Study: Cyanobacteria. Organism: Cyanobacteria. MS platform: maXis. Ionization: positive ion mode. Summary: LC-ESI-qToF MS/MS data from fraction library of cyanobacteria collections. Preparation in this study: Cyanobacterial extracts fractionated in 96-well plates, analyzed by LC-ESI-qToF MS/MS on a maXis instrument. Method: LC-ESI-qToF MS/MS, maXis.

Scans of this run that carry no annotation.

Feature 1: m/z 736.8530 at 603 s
226.9492 (100), 245.0751 (9), 249.1485 (11), 260.9431 (9), 277.1912 (11), 345.0231 (8), 362.9255 (39), 415.2379 (9), 422.8647 (8), 430.9106 (23), 481.5535 (9), 498.9081 (25), 499.8937 (9), 530.8540 (10), 537.9057 (9), 566.8776 (12), 570.8470 (8), 634.8784 (10), 667.0211 (8), 733.5311 (14), 733.8095 (10), 734.5319 (15)

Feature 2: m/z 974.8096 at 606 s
158.9628 (28), 226.9492 (100), 294.9343 (20), 362.9280 (41), 430.9067 (14), 431.9133 (12), 441.3390 (10), 466.5296 (47), 467.5334 (25), 498.8960 (11), 566.8851 (20), 583.2516 (20), 634.8842 (16), 702.8558 (29), 770.8515 (28), 838.8349 (23), 839.4871 (64), 840.4976 (39), 841.4844 (17), 847.2855 (11), 897.1547 (10), 908.4839 (10)

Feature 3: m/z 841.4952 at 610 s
90.8878 (5), 158.9614 (13), 226.9509 (100), 228.9557 (8), 294.9394 (6), 329.0221 (13), 362.9285 (24), 430.9126 (29), 431.9215 (6), 498.8983 (5), 559.1468 (6), 566.8835 (16), 583.2485 (24), 584.2559 (14), 585.2604 (7), 634.8779 (24), 702.8614 (13), 703.8611 (7), 770.8461 (7), 838.5514 (7), 839.4864 (73), 841.4958 (18)

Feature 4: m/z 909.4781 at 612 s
158.9633 (13), 226.9510 (100), 294.9394 (15), 362.9249 (51), 378.8910 (9), 402.9433 (8), 430.9127 (33), 431.9205 (20), 498.8981 (24), 566.8853 (23), 634.8776 (31), 702.8732 (18), 765.9049 (10), 770.8467 (41), 838.8315 (18), 839.4916 (39), 840.4898 (20), 841.4974 (29), 868.7691 (9), 906.8202 (23), 907.4714 (39), 909.4663 (10)

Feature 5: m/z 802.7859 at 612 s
90.9732 (16), 144.0749 (11), 158.9612 (17), 226.9512 (100), 237.2214 (9), 263.1269 (9), 294.9392 (15), 315.0734 (9), 332.3642 (10), 353.0698 (9), 362.9270 (17), 430.9117 (24), 498.9094 (12), 524.8398 (8), 570.3798 (8), 583.2474 (10), 601.4407 (10), 634.8798 (21), 731.7963 (8), 733.7681 (10), 770.8481 (9), 800.6985 (13)

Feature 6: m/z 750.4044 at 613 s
158.9640 (8), 226.9505 (26), 270.9955 (7), 379.9315 (8), 404.1924 (6), 415.3034 (6), 446.8817 (5), 469.2476 (6), 566.9032 (6), 613.1555 (6), 685.4364 (5), 695.3306 (5), 709.2283 (6), 709.3790 (100), 709.5170 (7), 710.1616 (5), 710.3834 (48), 711.3792 (35), 712.3823 (13), 741.9888 (7), 746.8455 (27), 748.7646 (7)

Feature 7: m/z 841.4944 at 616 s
193.0872 (7), 226.9520 (71), 227.9505 (12), 269.9642 (7), 294.9381 (15), 362.9275 (56), 364.9390 (8), 424.9261 (9), 430.9154 (33), 432.9227 (7), 473.1873 (10), 543.4377 (8), 566.8981 (34), 583.2535 (11), 634.8771 (11), 702.8637 (66), 770.8509 (18), 774.4076 (7), 838.8405 (18), 839.4930 (100), 839.7522 (8), 841.5007 (21)

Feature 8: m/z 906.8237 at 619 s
226.9514 (100), 244.1692 (16), 247.1389 (10), 249.1535 (15), 249.1831 (16), 294.9409 (13), 296.9474 (16), 362.9252 (94), 363.9196 (13), 430.9110 (52), 431.9207 (21), 554.3203 (11), 566.8882 (17), 583.2343 (14), 634.8712 (18), 685.4287 (20), 702.8651 (25), 770.8489 (42), 771.8499 (12), 838.8401 (15), 839.4828 (47), 906.8282 (11)

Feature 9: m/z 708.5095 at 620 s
219.1388 (8), 226.9564 (12), 227.9525 (9), 232.1546 (8), 439.2047 (16), 495.2648 (72), 496.2668 (29), 497.2683 (15), 500.9108 (8), 551.3269 (53), 552.3299 (15), 553.3289 (7), 554.3444 (7), 607.3937 (12), 608.3964 (8), 663.4521 (36), 664.2739 (7), 664.4512 (32), 665.4612 (13), 689.0511 (9), 705.4772 (10), 708.5117 (100)

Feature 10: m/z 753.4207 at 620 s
362.9159 (3), 685.4370 (100), 685.5673 (2), 686.4402 (34), 687.4456 (10), 688.4434 (2), 709.3794 (10), 710.3850 (5), 711.3801 (6), 712.3797 (4), 726.4629 (3), 753.4224 (15)

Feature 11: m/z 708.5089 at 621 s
170.0593 (9), 193.0813 (7), 226.9500 (12), 231.1556 (8), 233.1161 (7), 275.0903 (9), 371.1652 (8), 383.1385 (19), 439.1967 (14), 495.2644 (81), 496.2708 (24), 497.2725 (12), 551.3275 (46), 551.3860 (8), 552.3299 (48), 607.3925 (17), 663.4543 (84), 663.6106 (8), 664.4548 (47), 665.4573 (8), 688.4804 (8), 708.5076 (100)

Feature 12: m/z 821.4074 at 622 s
155.1629 (5), 156.1412 (5), 157.1476 (3), 158.9650 (3), 161.1084 (7), 226.9457 (3), 254.9921 (3), 294.9456 (5), 348.9914 (3), 438.1867 (3), 498.0950 (4), 498.8792 (4), 598.8212 (3), 646.7729 (3), 684.5889 (3), 685.4375 (100), 686.4368 (50), 687.4423 (11), 726.4609 (8), 727.4891 (4), 753.5576 (4), 818.5464 (3)

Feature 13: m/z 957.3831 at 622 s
158.9650 (15), 161.0209 (8), 184.8871 (8), 226.9533 (100), 228.9528 (13), 292.1600 (11), 294.9404 (28), 295.1575 (8), 295.9436 (7), 456.3739 (6), 480.5167 (29), 481.5235 (9), 491.0309 (9), 568.9175 (7), 634.9027 (7), 651.8647 (8), 670.4514 (8), 685.4314 (44), 686.4390 (21), 814.6763 (7), 953.6805 (8), 957.3816 (7)

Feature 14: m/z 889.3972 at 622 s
158.9637 (28), 204.0811 (7), 225.1344 (12), 225.7501 (10), 226.9518 (100), 228.1247 (9), 228.1477 (8), 231.1679 (7), 265.9707 (7), 276.9290 (7), 351.3004 (6), 362.9218 (14), 430.9115 (9), 573.2722 (7), 600.6246 (7), 634.8726 (7), 664.4406 (7), 685.4378 (21), 686.4480 (9), 687.4522 (9), 688.5993 (7), 804.8669 (8)

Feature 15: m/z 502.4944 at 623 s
158.9631 (7), 162.0219 (4), 226.9533 (15), 227.9572 (18), 228.9549 (8), 231.0882 (3), 246.1105 (3), 259.9088 (3), 294.9443 (3), 295.9398 (3), 302.9379 (3), 363.9238 (4), 364.9371 (4), 434.2649 (3), 467.3128 (3), 469.0095 (3), 498.9906 (3), 499.3837 (3), 500.2540 (3), 500.3709 (3), 500.5167 (5), 502.4951 (100)

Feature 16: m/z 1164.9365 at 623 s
158.9648 (6), 226.9517 (16), 228.9564 (4), 294.9409 (4), 362.9199 (18), 420.9050 (4), 430.9109 (7), 498.9090 (10), 502.5090 (6), 508.5488 (5), 508.6205 (4), 567.8928 (4), 685.4352 (100), 686.4355 (60), 687.4432 (21), 687.4868 (12), 702.8701 (5), 725.3564 (4), 804.8691 (4), 1095.3994 (5), 1103.7480 (4), 1164.9412 (13)

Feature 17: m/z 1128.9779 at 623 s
158.9665 (3), 226.9523 (3), 243.9515 (5), 336.8354 (3), 362.9241 (5), 421.2249 (3), 430.9135 (4), 432.9388 (3), 446.8850 (3), 447.8930 (3), 462.3909 (3), 463.2687 (3), 466.5316 (100), 467.5354 (44), 468.5455 (8), 481.8109 (3), 566.8816 (4), 702.8729 (3), 805.3718 (4), 876.4903 (3), 1031.8346 (3), 1128.9899 (15)

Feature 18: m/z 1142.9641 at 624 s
226.9494 (25), 362.9243 (14), 430.9067 (12), 480.5114 (100), 481.3655 (10), 481.5180 (62), 481.5522 (27), 482.5269 (17), 495.3737 (10), 551.3283 (22), 552.3235 (21), 566.8875 (15), 607.3909 (29), 608.3934 (31), 609.3805 (14), 663.4501 (22), 664.4421 (14), 664.4809 (16), 686.4456 (16), 770.8461 (10), 1093.1281 (10), 1142.9486 (20)

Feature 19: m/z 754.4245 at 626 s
226.9517 (16), 264.9297 (10), 271.1205 (10), 314.2809 (11), 327.1869 (10), 343.2226 (10), 362.9264 (18), 498.9259 (10), 571.5864 (11), 671.2761 (10), 671.9724 (11), 685.4339 (100), 686.4399 (52), 688.4341 (10), 695.3554 (10), 709.3882 (34), 710.3833 (26), 711.3847 (41), 712.3877 (31), 714.3934 (10), 727.4514 (16), 754.4268 (14)

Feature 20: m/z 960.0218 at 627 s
147.1233 (8), 158.9667 (16), 226.9504 (45), 256.2650 (7), 295.0858 (8), 301.9978 (8), 378.9089 (8), 388.8603 (9), 430.9133 (11), 431.9267 (8), 478.4957 (8), 480.4554 (7), 480.5150 (100), 481.5168 (22), 616.2953 (7), 652.4901 (7), 678.7120 (8), 826.7870 (8), 897.8410 (8), 908.8057 (8), 957.6008 (7), 960.0120 (8)

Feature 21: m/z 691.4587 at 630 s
128.1401 (7), 200.9543 (7), 226.9529 (12), 290.1797 (7), 292.2039 (7), 329.2026 (9), 339.1421 (10), 352.9023 (8), 362.9485 (8), 388.8477 (8), 422.8927 (8), 430.9162 (14), 556.9122 (7), 620.5518 (7), 625.7437 (7), 686.4296 (7), 687.4461 (100), 688.4500 (36), 689.1517 (7), 689.5290 (15), 689.6177 (8), 691.4647 (21)

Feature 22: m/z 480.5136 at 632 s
102.1033 (2), 226.9504 (3), 228.2293 (5), 229.2381 (3), 240.2659 (2), 242.2798 (3), 243.2525 (2), 255.2643 (2), 256.2633 (5), 257.2661 (3), 281.0932 (2), 284.2966 (4), 285.2999 (2), 313.7329 (2), 315.1410 (2), 371.1562 (2), 392.3041 (2), 414.1918 (2), 441.2971 (4), 442.3022 (3), 478.5380 (3), 480.5153 (100)

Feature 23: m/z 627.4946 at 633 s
158.9642 (30), 216.9202 (15), 226.9511 (27), 311.2893 (11), 340.3529 (12), 349.1975 (75), 350.2047 (32), 352.9015 (20), 353.8967 (9), 354.8934 (17), 359.3918 (9), 420.8726 (9), 425.8785 (12), 466.5306 (10), 486.3568 (9), 521.5863 (12), 522.5913 (8), 583.4861 (9), 624.6296 (25), 625.2953 (10), 625.6290 (14), 627.4962 (100)

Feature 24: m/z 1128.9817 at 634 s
226.9510 (38), 378.8960 (8), 430.9211 (14), 447.9042 (21), 466.5328 (100), 467.5341 (41), 468.5303 (8), 483.2630 (11), 498.9037 (13), 521.1228 (8), 551.3444 (10), 580.6468 (8), 608.2708 (10), 798.7834 (8), 848.4942 (9), 853.6359 (8), 924.7962 (9), 1057.3015 (9), 1060.2936 (8), 1076.2961 (10), 1124.6960 (9), 1128.9768 (20)

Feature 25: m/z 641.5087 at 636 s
159.0038 (10), 226.9489 (13), 243.9455 (9), 283.2567 (9), 311.3127 (9), 313.1761 (100), 314.1828 (25), 359.2239 (8), 383.2578 (10), 384.2570 (14), 385.2669 (16), 540.7501 (9), 572.4415 (9), 595.5057 (11), 606.9070 (10), 637.3956 (15), 638.4695 (9), 638.5136 (12), 638.6122 (9), 638.9392 (10), 639.5312 (11), 641.5056 (11)

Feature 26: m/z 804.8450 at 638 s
146.1170 (100), 147.1281 (10), 158.9644 (18), 226.9512 (83), 228.9550 (16), 243.9297 (11), 294.9364 (12), 362.9274 (18), 430.9123 (19), 431.1987 (10), 467.1942 (8), 498.8963 (28), 529.2062 (10), 566.8917 (25), 571.4197 (10), 629.6726 (9), 634.8731 (16), 702.8602 (22), 706.8622 (10), 719.8379 (8), 728.8315 (8), 801.7556 (13)

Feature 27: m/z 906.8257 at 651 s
95.0811 (6), 158.9638 (12), 226.9509 (100), 227.9572 (6), 228.9574 (7), 249.1579 (7), 294.9350 (13), 307.1545 (7), 362.9263 (57), 430.9090 (51), 498.8989 (31), 566.8869 (32), 583.2560 (12), 627.2405 (8), 634.8714 (34), 635.9012 (10), 636.8625 (7), 702.8635 (43), 732.9612 (8), 770.8518 (21), 838.8394 (16), 839.4849 (7)

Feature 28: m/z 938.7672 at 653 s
158.9672 (9), 226.9521 (100), 227.9565 (15), 242.9403 (11), 277.1784 (9), 294.9344 (10), 362.9234 (24), 395.1851 (12), 430.9161 (34), 487.1666 (9), 498.9007 (16), 566.8934 (12), 634.8841 (30), 636.8629 (10), 685.4250 (11), 693.0146 (9), 702.8679 (9), 715.7433 (10), 762.7076 (9), 770.8491 (18), 776.8049 (9), 838.8387 (23)

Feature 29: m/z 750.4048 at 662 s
158.9662 (9), 226.9525 (20), 316.9761 (8), 332.2980 (9), 337.1847 (9), 446.8817 (9), 469.3523 (9), 488.9340 (7), 515.9397 (7), 563.2659 (8), 566.8994 (9), 628.3096 (8), 709.3769 (100), 710.3749 (27), 711.3746 (37), 712.1082 (7), 712.3752 (12), 713.3842 (9), 746.8373 (12), 747.8474 (21), 748.8531 (10), 750.4126 (14)

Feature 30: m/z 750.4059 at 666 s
693.3488 (3), 695.3478 (2), 709.3824 (100), 710.3848 (44), 711.3819 (45), 712.3851 (14), 713.3871 (4), 747.8522 (2), 750.4083 (3)
